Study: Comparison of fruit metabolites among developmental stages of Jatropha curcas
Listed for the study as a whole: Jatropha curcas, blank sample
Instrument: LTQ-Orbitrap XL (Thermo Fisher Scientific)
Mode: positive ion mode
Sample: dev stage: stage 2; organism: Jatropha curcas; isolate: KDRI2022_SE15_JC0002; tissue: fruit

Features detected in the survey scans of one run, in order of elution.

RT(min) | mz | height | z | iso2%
28.13 | 812.419 | 8.6e4 | - | -
28.22 | 447.213 | 6.5e4 | - | -
28.26 | 1146.754 | 6.8e4 | 1 | 35
28.35 | 456.280 | 7.0e4 | - | -
28.41 | 235.174 | 8.4e4 | - | -
28.60 | 171.149 | 3.2e5 | - | -
28.60 | 1249.288 | 6.5e4 | 1 | -
28.63 | 177.034 | 1.8e5 | - | -
28.63 | 247.133 | 1.6e5 | 1 | -
28.63 | 265.143 | 8.5e4 | - | -
28.63 | 1109.277 | 7.4e4 | 1 | 24
28.67 | 235.175 | 6.7e4 | - | -
28.85 | 171.149 | 3.0e5 | - | -
28.85 | 102.034 | 8.6e4 | - | -
28.89 | 794.314 | 1.6e5 | 1 | 11
28.95 | 369.263 | 1.4e5 | 1 | -
28.95 | 422.311 | 1.1e5 | - | -
28.98 | 269.175 | 1.2e5 | 1 | -
28.98 | 939.403 | 8.4e4 | 1 | 16
29.01 | 130.008 | 1.3e5 | - | -
29.08 | 287.055 | 4.3e5 | 1 | -
29.08 | 910.396 | 6.7e4 | 1 | -
29.11 | 600.294 | 6.8e5 | 1 | -
29.14 | 343.154 | 1.1e5 | 1 | -
29.20 | 909.393 | 1.1e5 | - | -
29.23 | 229.143 | 1.6e5 | 1 | -
29.23 | 130.008 | 1.2e5 | - | -
29.36 | 171.149 | 3.2e5 | - | -
29.36 | 177.034 | 1.7e5 | - | -
29.36 | 465.225 | 6.5e4 | 1 | -
29.39 | 104.107 | 1.5e5 | - | -
29.52 | 478.264 | 3.0e5 | 1 | -
29.52 | 271.190 | 2.3e5 | 1 | -
29.52 | 307.102 | 2.1e5 | 1 | -
29.55 | 181.086 | 1.0e5 | - | -
29.61 | 534.246 | 1.1e5 | - | -
29.77 | 657.457 | 5.1e5 | 1 | -
29.77 | 679.439 | 2.2e5 | 1 | -
29.77 | 360.274 | 8.5e4 | - | -
29.80 | 173.117 | 3.5e5 | 1 | -
29.80 | 155.107 | 2.5e5 | - | -
29.80 | 490.256 | 2.0e5 | 1 | -
29.80 | 235.175 | 7.5e4 | - | -
29.86 | 235.185 | 8.6e4 | - | -
29.86 | 235.176 | 7.4e4 | - | -
29.93 | 171.149 | 3.1e5 | - | -
29.93 | 341.138 | 9.4e4 | - | -
29.96 | 271.190 | 1.2e5 | 1 | -
30.02 | 674.484 | 6.9e5 | 1 | 7
30.02 | 681.415 | 6.3e5 | 1 | 7
30.02 | 505.352 | 5.9e5 | 1 | 5
30.02 | 621.436 | 5.8e5 | 1 | 8
30.02 | 639.447 | 4.6e5 | 1 | 7
30.02 | 367.188 | 4.6e5 | 1 | 5
30.02 | 352.248 | 4.5e5 | 1 | -
30.02 | 399.196 | 3.9e5 | 1 | -
30.02 | 603.426 | 3.9e5 | 1 | 11
30.02 | 374.290 | 3.6e5 | 1 | -
30.02 | 348.206 | 2.9e5 | 2 | -
30.02 | 235.170 | 2.5e5 | 1 | -
30.02 | 383.151 | 1.8e5 | 1 | 9
30.02 | 329.232 | 1.6e5 | 1 | -
30.02 | 184.093 | 1.5e5 | 2 | -
30.02 | 1009.641 | 1.5e5 | 1 | -
30.02 | 257.190 | 1.5e5 | 1 | -
30.02 | 523.363 | 1.4e5 | 1 | -
30.02 | 512.318 | 1.2e5 | 2 | -
30.02 | 585.415 | 1.2e5 | 1 | -
30.02 | 602.311 | 1.1e5 | 1 | -
30.02 | 1023.630 | 8.9e4 | 1 | -
30.02 | 193.099 | 8.1e4 | 2 | -
30.02 | 465.321 | 8.0e4 | - | -
30.02 | 487.342 | 7.3e4 | - | -
30.02 | 676.431 | 6.9e4 | 2 | -
30.05 | 204.607 | 3.7e5 | 2 | -
30.05 | 711.377 | 2.1e5 | 1 | -
30.05 | 974.528 | 2.0e5 | 2 | -
30.05 | 695.404 | 1.4e5 | 1 | 12
30.05 | 695.414 | 1.4e5 | 1 | 12
30.05 | 701.422 | 1.0e5 | 1 | -
30.05 | 196.618 | 8.1e4 | 2 | -
30.05 | 346.269 | 7.8e4 | - | -
30.05 | 293.218 | 7.5e4 | - | -
30.08 | 463.232 | 3.6e5 | 1 | -
30.08 | 211.169 | 3.5e5 | 1 | -
30.11 | 184.093 | 1.1e5 | 2 | -
30.17 | 727.332 | 7.2e4 | 1 | -
30.30 | 158.003 | 7.2e5 | - | -
30.30 | 334.295 | 2.8e5 | 1 | -
30.48 | 415.198 | 6.6e4 | - | -
30.51 | 235.175 | 8.4e4 | - | -
30.55 | 158.003 | 7.0e5 | - | -
30.55 | 1091.267 | 3.0e5 | 1 | -
30.55 | 1023.461 | 8.9e4 | 1 | 19
30.58 | 1278.315 | 9.5e4 | 1 | -
30.58 | 145.122 | 8.4e4 | - | -
30.64 | 396.274 | 1.2e5 | 1 | -
30.70 | 532.303 | 1.4e5 | 1 | -
30.76 | 486.687 | 1.9e5 | 2 | -
30.76 | 494.673 | 1.1e5 | 2 | -
30.76 | 956.402 | 9.1e4 | 1 | -
30.76 | 479.692 | 8.3e4 | 2 | -
30.76 | 502.695 | 7.6e4 | 2 | -
30.76 | 478.698 | 7.6e4 | 2 | -
30.76 | 951.447 | 7.0e4 | 1 | -
30.79 | 465.225 | 8.2e4 | 1 | -
30.92 | 575.252 | 9.0e4 | 1 | -
31.01 | 498.270 | 3.7e5 | 1 | -
31.01 | 293.211 | 2.3e5 | 1 | -
31.01 | 275.200 | 1.1e5 | 1 | -
31.01 | 474.261 | 1.1e5 | 1 | -
31.01 | 311.222 | 8.6e4 | 1 | -
31.01 | 481.243 | 8.3e4 | 1 | -
31.01 | 492.272 | 6.4e4 | - | -
31.17 | 235.175 | 8.1e4 | - | -
31.24 | 1073.256 | 1.1e5 | 1 | -
31.27 | 195.138 | 4.7e5 | - | -
31.30 | 555.293 | 7.4e4 | - | -
31.33 | 661.488 | 5.3e5 | 1 | 9
31.33 | 353.230 | 4.9e5 | 1 | -
31.33 | 313.237 | 4.9e5 | 1 | -
31.33 | 205.614 | 2.9e5 | 2 | -
31.33 | 683.470 | 2.8e5 | 1 | -
31.33 | 401.211 | 2.0e5 | 1 | -
31.33 | 277.216 | 1.8e5 | 1 | -
31.33 | 465.248 | 1.6e5 | 1 | -
31.33 | 685.446 | 1.5e5 | 1 | -
31.33 | 507.368 | 1.5e5 | 1 | -
31.33 | 369.204 | 1.5e5 | 1 | 8
31.33 | 1125.684 | 1.3e5 | - | -
31.33 | 196.141 | 1.3e5 | - | -
31.33 | 350.221 | 1.1e5 | 2 | -
31.33 | 678.515 | 9.5e4 | 1 | -
31.33 | 385.167 | 9.3e4 | 1 | -
31.33 | 376.306 | 9.2e4 | 1 | -
31.33 | 625.467 | 8.6e4 | 1 | -
31.33 | 185.101 | 8.2e4 | - | -
31.33 | 975.536 | 8.0e4 | 2 | -
31.33 | 643.478 | 7.5e4 | 1 | -
31.33 | 354.264 | 7.4e4 | 1 | -
31.37 | 1093.282 | 1.2e5 | - | -
31.37 | 1075.272 | 7.9e4 | 1 | -
31.47 | 1094.286 | 6.6e4 | - | -
31.50 | 173.117 | 2.6e5 | 1 | -
31.50 | 155.107 | 2.0e5 | 1 | -
31.50 | 711.337 | 1.2e5 | 1 | -
31.57 | 478.293 | 1.8e5 | 1 | -
31.66 | 158.003 | 5.1e5 | - | -
31.66 | 309.167 | 3.3e5 | 1 | -
31.66 | 325.141 | 9.2e4 | - | -
31.66 | 304.212 | 7.6e4 | - | -
31.69 | 332.243 | 1.4e5 | 1 | -
31.69 | 385.258 | 9.7e4 | 1 | -
31.69 | 391.188 | 6.9e4 | 1 | -
31.72 | 629.222 | 1.0e5 | 1 | -
31.75 | 244.190 | 3.1e5 | 1 | -
31.75 | 226.180 | 6.7e4 | - | -
31.78 | 235.175 | 7.3e4 | - | -
31.93 | 534.319 | 2.4e5 | 1 | -
31.93 | 551.351 | 1.2e5 | - | -
32.00 | 465.225 | 8.6e4 | 1 | -
32.03 | 545.944 | 1.2e5 | - | -
32.09 | 500.285 | 1.1e5 | 1 | -
32.15 | 269.175 | 3.2e5 | 1 | -
32.15 | 529.301 | 8.2e4 | 1 | -
32.19 | 309.167 | 1.1e5 | 1 | -
32.37 | 476.277 | 1.7e5 | 1 | -
32.53 | 235.175 | 8.0e4 | - | -
32.53 | 236.178 | 6.7e4 | 1 | -
32.59 | 281.175 | 6.5e5 | 1 | -
32.59 | 321.167 | 9.6e4 | 1 | -
32.65 | 179.143 | 2.9e5 | 1 | -
32.69 | 197.154 | 3.3e5 | 1 | -
32.69 | 215.164 | 1.7e5 | 1 | -
32.69 | 467.240 | 1.4e5 | 1 | -
32.69 | 783.067 | 8.2e4 | 1 | -
32.69 | 161.132 | 6.5e4 | - | -
32.72 | 291.195 | 1.2e5 | 1 | -
32.72 | 344.243 | 9.3e4 | 1 | -
32.75 | 309.206 | 3.4e5 | 1 | -
32.75 | 327.216 | 2.9e5 | 1 | -
32.75 | 349.198 | 9.4e4 | 1 | -
32.75 | 235.176 | 7.5e4 | - | -
32.84 | 369.227 | 8.9e4 | 1 | -
32.87 | 191.164 | 2.2e5 | 1 | -
32.94 | 214.180 | 7.5e4 | 1 | -
33.03 | 281.175 | 1.1e5 | 1 | -
33.03 | 299.185 | 6.5e4 | - | -
33.06 | 445.222 | 9.5e4 | 1 | -
33.06 | 642.312 | 6.7e4 | 1 | -
33.09 | 344.243 | 1.6e5 | 1 | -
33.09 | 349.198 | 1.2e5 | 1 | -
33.09 | 350.232 | 7.9e4 | 1 | -
33.09 | 365.172 | 6.8e4 | 1 | -
33.12 | 288.290 | 8.1e4 | 1 | -
33.12 | 372.274 | 7.0e4 | 1 | -
33.19 | 179.143 | 1.2e5 | - | -
33.22 | 244.263 | 1.2e5 | 1 | -
33.25 | 449.266 | 1.9e5 | - | -
33.50 | 536.334 | 2.2e5 | 1 | -
